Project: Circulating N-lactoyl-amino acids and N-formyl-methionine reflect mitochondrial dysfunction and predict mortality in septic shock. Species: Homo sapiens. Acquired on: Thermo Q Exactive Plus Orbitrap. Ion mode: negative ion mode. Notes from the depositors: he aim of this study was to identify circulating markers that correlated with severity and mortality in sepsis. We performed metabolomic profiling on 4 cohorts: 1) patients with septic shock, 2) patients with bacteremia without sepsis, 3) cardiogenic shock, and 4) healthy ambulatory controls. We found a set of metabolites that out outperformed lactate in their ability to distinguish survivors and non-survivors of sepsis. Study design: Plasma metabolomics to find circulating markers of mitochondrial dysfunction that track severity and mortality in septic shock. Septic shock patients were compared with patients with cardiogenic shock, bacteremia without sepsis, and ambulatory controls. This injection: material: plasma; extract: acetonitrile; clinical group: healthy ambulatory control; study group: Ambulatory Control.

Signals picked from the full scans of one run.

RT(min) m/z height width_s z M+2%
5.21 320.110 8.6e4 8 - -
5.21 124.040 7.4e4 81 - -
5.23 162.041 2.0e5 6 - -
5.23 116.026 1.0e5 17 - -
5.23 264.035 9.4e4 5 - -
5.23 129.092 5.9e4 31 - -
5.25 323.079 7.1e5 10 1 -
5.25 271.006 4.4e5 4 - -
5.25 319.067 4.0e5 5 - -
5.25 353.105 3.6e5 4 - -
5.25 348.140 3.5e5 5 - -
5.25 328.104 2.7e5 11 - -
5.25 353.010 2.7e5 6 - -
5.25 191.020 1.9e5 11 - -
5.25 256.094 1.9e5 5 - -
5.25 117.929 1.7e5 8 - -
5.25 275.054 1.6e5 5 - -
5.25 331.027 1.6e5 8 - -
5.25 158.082 1.5e5 6 - -
5.25 125.018 1.3e5 4 - -
5.25 184.036 7.7e4 5 - -
5.25 174.041 6.2e4 5 - -
5.27 145.014 5.5e5 6 - -
5.27 278.125 5.1e5 5 - -
5.27 347.085 5.0e5 7 - -
5.27 96.960 3.9e5 5 - -
5.27 278.071 3.6e5 5 - -
5.27 200.986 3.2e5 6 - -
5.27 285.002 3.1e5 5 - -
5.27 112.999 2.9e5 8 - -
5.27 160.089 2.0e5 5 - -
5.27 245.043 1.8e5 7 - -
5.27 345.069 1.7e5 6 - -
5.27 87.020 1.5e5 10 - -
5.27 199.011 1.4e5 5 - -
5.27 140.010 1.2e5 7 - -
5.27 359.110 1.1e5 6 - -
5.27 343.995 1.1e5 6 - -
5.27 97.005 8.7e4 6 - -
5.27 211.028 8.0e4 9 - -
5.27 88.988 7.3e4 6 - -
5.27 738.054 5.8e4 6 - -
5.29 266.946 5.6e5 6 1 -
5.29 124.015 5.2e5 6 - -
5.29 187.098 3.8e5 7 - -
5.29 122.000 3.6e5 5 - -
5.29 715.070 1.2e5 5 - -
5.29 83.764 1.0e5 5 - -
5.29 425.088 6.8e4 5 - -
5.29 156.005 6.2e4 7 - -
5.31 547.042 6.0e5 6 1 -
5.31 209.067 4.8e5 7 1 -
5.31 97.041 4.2e5 35 - -
5.31 525.060 2.7e5 5 - -
5.31 333.069 2.4e5 6 - -
5.31 239.004 2.1e5 5 - -
5.31 356.024 1.0e5 5 - -
5.31 283.030 9.8e4 6 - -
5.31 355.016 6.7e4 5 - -
5.31 250.983 5.7e4 5 - -
5.31 167.037 5.7e4 6 - -
5.31 377.095 5.4e4 5 - -
5.31 359.048 5.1e4 5 - -
5.33 212.057 5.0e5 5 - -
5.33 529.250 2.5e5 5 - -
5.33 737.052 2.3e5 6 - -
5.33 134.895 2.0e5 7 - -
5.33 194.906 1.7e5 6 - -
5.33 334.993 7.8e4 5 - -
5.33 293.115 7.6e4 6 - -
5.33 304.062 7.0e4 6 - -
5.33 123.020 3.8e4 11 - -
5.33 171.103 3.6e4 6 - -
5.33 127.040 3.2e4 6 - -
5.33 131.071 3.1e4 11 - -
5.35 337.095 5.6e5 5 - -
5.35 103.004 4.1e5 6 - -
5.35 160.062 3.2e5 6 - -
5.35 342.119 3.0e5 10 - -
5.35 373.006 2.3e5 7 - -
5.35 185.022 1.0e5 5 - -
5.35 165.019 9.2e4 6 - -
5.35 253.093 9.1e4 9 - -
5.35 251.999 6.0e4 5 - -
5.35 415.184 5.3e4 5 - -
5.35 123.056 3.7e4 9 - -
5.35 115.015 3.3e4 11 - -
5.37 379.146 6.5e5 5 - -
5.37 485.224 6.4e5 5 - -
5.37 83.014 4.0e5 5 - -
5.37 155.046 3.2e5 6 - -
5.37 138.020 2.7e5 20 - -
5.37 157.062 2.4e5 6 - -
5.37 264.998 1.5e5 4 - -
5.37 135.036 1.1e5 5 - -
5.37 220.887 7.1e4 5 - -
5.37 159.077 6.5e4 6 - -
5.37 132.038 6.3e4 5 - -
5.37 106.041 5.7e4 12 - -
5.37 115.051 4.2e4 10 - -
5.37 94.005 3.1e4 10 - -
5.39 441.198 4.7e5 4 - -
5.39 236.861 4.0e5 4 - -
5.39 172.958 6.1e4 7 - -
5.39 376.907 5.4e4 5 - -
5.41 377.140 2.4e5 4 - -
5.41 160.949 1.6e5 6 - -
5.41 296.883 1.0e5 4 - -
5.41 220.095 9.5e4 5 - -
5.41 141.067 6.9e4 5 - -
5.41 254.891 6.6e4 7 - -
5.41 84.009 6.2e4 11 - -
5.41 118.051 5.5e4 7 - -
5.41 628.770 4.9e4 6 - -
5.41 121.033 3.9e4 6 - -
5.43 181.072 4.3e5 6 - -
5.43 247.023 3.0e5 7 - -
5.43 238.093 1.2e5 19 - -
5.43 146.082 1.1e5 6 - -
5.43 215.015 6.5e4 9 - -
5.43 128.045 3.8e4 12 - -
5.43 122.036 3.1e4 5 - -
5.45 336.971 6.5e5 12 - -
5.45 157.001 5.0e5 14 - -
5.45 343.075 4.7e5 5 - -
5.45 187.001 4.3e5 8 - -
5.45 190.011 3.2e5 14 - -
5.45 337.054 2.7e5 5 - -
5.45 200.033 2.2e5 5 - -
5.45 244.114 2.1e5 5 - -
5.45 283.054 1.0e5 5 - -
5.45 392.938 9.1e4 14 - -
5.45 183.060 8.9e4 6 - -
5.45 217.012 8.6e4 5 - -
5.45 265.075 7.7e4 8 - -
5.45 212.033 7.4e4 8 - -
5.45 590.812 3.6e4 5 - -
5.47 157.055 6.5e5 7 - -
5.47 588.834 6.1e5 14 - -
5.47 132.947 4.1e5 14 - -
5.47 434.948 4.0e5 9 - -
5.47 550.878 3.8e5 14 1 50
5.47 238.994 3.7e5 8 - -
5.47 433.907 3.1e5 10 - -
5.47 156.969 3.1e5 10 - -
5.47 111.009 3.0e5 6 - -
5.47 354.925 2.6e5 14 - -
5.47 277.033 2.5e5 6 - -
5.47 648.854 2.4e5 13 1 57
5.47 143.970 2.4e5 14 - -
5.47 436.906 2.2e5 10 - -
5.47 397.172 2.0e5 5 - -
5.47 290.932 1.9e5 6 - -
5.47 154.999 1.9e5 7 - -
5.47 132.067 1.7e5 8 - -
5.47 532.925 1.7e5 8 - -
5.47 884.762 1.2e5 9 - -
5.47 134.944 1.2e5 16 - -
5.47 328.901 1.1e5 6 - -
5.47 412.907 1.1e5 13 - -
5.47 230.044 1.1e5 5 - -
5.47 295.907 1.0e5 16 - -
5.47 293.919 1.0e5 18 - -
5.47 438.905 9.0e4 10 - -
5.47 644.800 8.6e4 16 - -
5.47 338.969 8.2e4 12 - -
5.47 840.753 5.9e4 9 - -
5.49 744.853 4.4e5 9 1 50
5.49 784.788 4.4e5 12 - -
5.49 338.929 4.1e5 9 - -
5.49 108.013 4.1e5 6 - -
5.49 97.977 3.9e5 14 - -
5.49 454.919 3.4e5 10 - -
5.49 205.990 3.4e5 5 - -
5.49 356.940 3.2e5 12 - -
5.49 604.866 3.1e5 12 - -
5.49 590.833 2.9e5 14 - -
5.49 353.145 2.5e5 6 - -
5.49 786.789 2.2e5 10 - -
5.49 552.896 1.8e5 8 - -
5.49 882.765 1.7e5 10 - -
5.49 240.952 1.7e5 12 - -
5.49 842.830 1.5e5 8 - -
5.49 531.883 1.1e5 9 - -
5.49 510.885 1.0e5 13 - -
5.49 844.828 9.8e4 8 - -
5.49 340.927 8.6e4 10 - -
5.49 122.960 7.6e4 14 - -
5.49 744.775 7.2e4 5 - -
5.49 296.919 6.4e4 13 - -
5.49 199.038 5.9e4 12 - -
5.51 452.902 4.8e5 14 1 28
5.51 228.028 4.3e5 6 - -
5.51 91.022 3.3e5 3 - -
5.51 116.978 2.7e5 18 - -
5.51 187.109 1.8e5 7 - -
5.51 391.102 1.7e5 5 - -
5.51 435.905 1.2e5 9 - -
5.51 650.875 1.1e5 6 - -
5.51 391.896 9.6e4 14 - -
5.51 212.020 9.1e4 5 - -
5.51 258.964 8.4e4 9 - -
5.51 352.727 7.6e4 7 - -
5.51 115.984 7.3e4 19 - -
5.51 113.001 7.2e4 9 - -
5.51 353.168 5.4e4 7 - -
5.53 342.971 7.2e5 6 - -
5.53 172.012 7.2e5 6 - -
5.53 511.985 7.0e5 6 - -
5.53 335.930 6.7e5 12 1 23
5.53 577.926 6.5e5 6 1 38
5.53 440.948 6.0e5 7 - -
5.53 514.995 5.3e5 6 - -
5.53 316.031 5.2e5 6 - -
5.53 339.961 5.0e5 6 - -
5.53 170.043 4.6e5 7 - -
5.53 319.041 4.5e5 6 - -
5.53 191.007 4.3e5 7 - -
5.53 410.998 4.1e5 5 - -
5.53 678.912 3.9e5 7 - -
5.53 437.938 3.8e5 7 - -
5.53 147.017 3.3e5 7 - -
5.53 93.055 3.3e5 7 - -
5.53 609.963 3.1e5 6 - -
5.53 538.925 3.1e5 6 - -
5.53 675.902 2.9e5 6 - -
5.53 326.940 2.8e5 7 - -
5.53 370.078 2.7e5 5 - -
5.53 612.973 2.7e5 5 - -
5.53 237.953 2.6e5 12 - -
5.53 416.006 2.5e5 3 - -
5.53 718.848 2.5e5 6 - -
5.53 92.048 2.4e5 7 - -
5.53 680.912 2.1e5 6 - -
5.53 424.917 2.0e5 7 - -
5.53 187.997 2.0e5 7 - -
5.53 508.975 1.9e5 5 - -
5.53 168.030 1.9e5 5 - -
5.53 535.915 1.8e5 6 - -
5.53 144.007 1.8e5 6 - -
5.53 89.038 1.8e5 5 - -
5.53 205.090 1.8e5 5 - -
5.53 244.994 1.7e5 5 - -
5.53 776.889 1.7e5 6 - -
5.53 606.864 1.5e5 13 - -
5.53 249.976 1.5e5 5 - -
5.53 540.924 1.4e5 5 - -
5.53 707.939 1.4e5 5 - -
5.53 484.938 1.4e5 6 - -
5.53 323.930 1.4e5 8 - -
5.53 119.045 1.4e5 5 - -
5.53 710.949 1.3e5 5 - -
5.53 481.929 1.2e5 6 - -
5.53 773.879 1.2e5 7 - -
5.53 816.825 1.2e5 6 - -
5.53 522.894 1.2e5 7 - -
5.53 582.915 1.1e5 5 - -
5.53 589.837 9.5e4 14 - -
5.53 617.861 9.5e4 5 - -
5.53 622.869 8.0e4 7 - -
5.53 375.009 8.0e4 7 - -
5.53 466.985 7.2e4 5 - -
5.53 356.923 6.0e4 9 - -
5.53 141.955 5.9e4 14 - -
5.55 169.002 4.9e5 6 - -
5.55 175.012 4.8e5 7 - -
5.55 309.119 3.9e5 6 - -
5.55 170.033 3.0e5 7 - -
5.55 394.878 3.0e5 16 - -
5.55 157.014 3.0e5 13 - -
5.55 513.983 2.4e5 5 - -
5.55 172.002 2.2e5 9 - -
5.55 419.016 2.1e5 5 - -
5.55 202.080 1.9e5 5 - -
5.55 620.871 1.7e5 6 - -
5.55 190.025 1.5e5 6 - -
5.55 347.075 1.5e5 5 - -
5.55 171.006 1.4e5 9 - -
5.55 421.907 1.3e5 6 - -
5.55 720.847 1.3e5 5 - -
5.55 715.838 1.3e5 7 - -
5.55 393.884 1.2e5 14 - -
5.55 408.034 1.2e5 5 - -
5.55 344.969 1.2e5 5 - -
5.55 369.008 1.1e5 6 - -
5.55 219.052 9.4e4 5 - -
5.55 785.789 9.4e4 10 - -
5.55 77.016 9.3e4 14 - -
5.55 486.956 8.9e4 7 - -
5.55 370.966 8.4e4 6 - -
5.55 980.741 7.2e4 8 - -
5.55 341.959 6.9e4 5 - -
5.55 148.041 6.5e4 13 - -
5.55 394.896 5.1e4 10 - -
5.55 605.869 4.9e4 8 - -
5.55 118.005 4.1e4 18 - -
5.57 263.095 3.7e5 5 - -
5.57 260.085 2.2e5 5 - -
5.57 265.093 1.9e5 5 - -
5.57 329.035 1.4e5 5 - -
5.57 222.048 1.1e5 8 - -
5.57 97.965 6.0e4 19 - -
5.59 228.039 5.6e5 6 - -
5.59 130.062 4.4e5 6 - -
5.59 256.947 2.8e5 16 - -
5.59 219.038 2.0e5 9 - -
5.59 427.012 1.4e5 6 - -
5.59 266.055 1.3e5 7 - -
5.59 690.810 8.2e4 10 - -
5.61 156.924 6.7e5 8 - -
5.61 490.857 4.9e5 15 1 47
5.61 296.901 4.0e5 16 - -
5.61 168.078 3.1e5 11 - -
5.61 214.956 1.7e5 15 - -
5.61 156.976 1.2e5 6 - -
5.61 267.091 8.2e4 13 - -
5.61 546.823 7.0e4 18 - -
5.61 110.036 6.2e4 8 - -
5.61 100.004 6.1e4 9 - -
5.61 213.961 6.0e4 6 - -
5.61 95.014 5.7e4 7 - -
5.61 181.986 5.7e4 6 - -
5.61 136.040 4.4e4 6 - -
5.61 244.060 3.7e4 6 - -
5.63 277.134 6.9e5 10 - -
5.63 179.038 6.6e5 5 - -
5.63 274.124 3.9e5 9 - -
5.63 271.071 3.4e5 5 - -
5.63 271.114 2.7e5 10 - -
5.63 350.870 2.1e5 9 - -
5.63 143.035 2.0e5 8 - -
5.63 221.031 1.9e5 5 - -
5.63 268.104 1.8e5 9 - -
5.63 201.124 1.7e5 5 - -
5.63 196.926 1.4e5 8 - -
5.63 411.982 1.2e5 5 - -
5.63 116.047 1.2e5 4 - -
5.63 211.075 1.2e5 6 - -
5.63 214.024 9.4e4 6 - -
5.63 223.083 7.5e4 8 - -
5.63 215.015 7.3e4 6 - -
5.63 124.040 6.9e4 8 - -
5.63 214.960 3.8e4 6 - -
5.65 327.153 5.0e5 6 - -
5.65 252.893 4.2e5 7 - -
5.65 394.955 1.5e5 5 - -
5.65 314.005 1.1e5 5 - -
5.65 177.041 1.0e5 7 - -
5.65 180.030 9.2e4 5 - -
5.65 134.047 9.0e4 20 - -
5.65 352.868 8.1e4 5 - -
5.65 492.933 7.2e4 5 - -
5.65 122.034 5.8e4 8 - -
5.65 145.062 4.9e4 6 - -
5.67 174.017 5.4e5 5 - -
5.67 199.002 5.2e5 6 - -
5.67 116.960 3.5e5 7 - -
5.67 318.096 3.0e5 5 - -
5.67 212.160 2.6e5 5 - -
5.67 155.046 2.4e5 7 - -
5.67 160.949 2.1e5 7 - -
5.67 197.034 2.1e5 5 - -
5.67 95.986 1.8e5 6 - -
5.67 203.104 1.8e5 5 - -
5.67 253.984 1.7e5 5 - -
5.67 193.035 1.5e5 6 - -
5.67 129.019 1.5e5 7 - -
5.67 150.023 1.3e5 7 - -
5.67 296.882 1.1e5 8 - -
5.67 351.961 1.0e5 5 - -
5.67 207.051 8.7e4 5 - -
5.67 72.970 8.1e4 6 - -
5.67 76.970 7.7e4 6 - -
5.67 113.036 7.0e4 14 - -
5.67 90.010 6.4e4 30 - -
5.67 84.009 5.6e4 8 - -
5.67 168.025 4.8e4 6 - -
5.69 218.007 5.2e5 5 - -
5.69 94.981 5.0e5 6 - -
5.69 105.019 4.9e5 7 - -
5.69 117.019 4.4e5 5 - -
5.69 236.861 3.9e5 6 - -
5.69 138.020 2.7e5 5 - -
5.69 303.131 2.3e5 5 - -
5.69 334.838 1.8e5 6 - -
5.69 119.048 1.5e5 6 - -
5.69 94.030 7.9e4 6 - -
5.69 159.066 7.3e4 5 - -
5.69 238.860 7.3e4 7 - -
5.69 132.020 3.7e4 8 - -
5.71 165.005 2.6e5 4 - -
5.71 221.067 2.0e5 6 - -
5.71 294.960 2.0e5 6 - -
5.71 221.053 2.0e5 5 - -
5.71 139.026 1.5e5 6 - -
5.73 179.038 5.8e5 5 - -
5.73 118.041 4.7e5 8 - -
5.73 336.971 3.3e5 4 - -
5.73 257.063 2.3e5 5 - -
5.74 170.044 7.2e5 7 - -
